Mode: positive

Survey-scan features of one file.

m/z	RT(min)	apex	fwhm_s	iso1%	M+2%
665.680	16.15	1.5e1	2	-	-
513.510	16.15	1.0e1	5	-	-
636.645	16.16	3.9e1	5	-	-
650.657	16.16	2.9e1	9	-	-
550.536	16.17	3.6e1	10	-	-
611.611	16.17	1.5e1	7	-	-
703.693	16.17	9.1e0	2	-	-
554.566	16.18	3.2e1	4	-	-
406.329	16.18	3.1e1	5	-	-
147.939	16.18	9.1e0	4	-	-
660.641	16.19	2.4e1	8	-	-
605.593	16.19	2.4e1	5	-	-
604.584	16.19	3.6e1	7	-	-
607.599	16.19	2.9e1	5	-	-
650.646	16.19	2.3e1	5	-	-
619.610	16.19	2.0e1	8	-	-
498.496	16.19	1.3e1	5	-	-
518.469	16.19	1.3e1	5	-	-
384.354	16.19	1.0e1	8	-	-
147.931	16.19	9.1e0	4	-	-
657.585	16.19	8.6e0	4	-	-
468.456	16.19	8.1e0	5	-	-
499.485	16.19	8.1e0	4	-	-
637.650	16.20	2.2e1	4	-	-
623.610	16.20	2.0e1	4	-	-
560.509	16.20	1.9e1	4	-	-
586.524	16.20	1.6e1	4	-	-
112.086	16.20	1.3e1	4	-	-
527.533	16.20	1.2e1	5	-	-
663.439	16.20	9.7e0	4	-	-
129.985	16.20	5.1e0	3	-	-
662.649	16.21	2.6e1	9	-	-
776.658	16.21	7.1e0	5	-	-
676.676	16.22	2.5e1	10	-	-
574.537	16.22	1.9e1	6	-	-
547.518	16.22	1.2e1	5	-	-
710.652	16.22	1.0e1	4	-	-
102.130	16.23	3.1e1	5	-	-
616.580	16.23	2.8e1	7	-	-
652.684	16.23	2.1e1	4	-	-
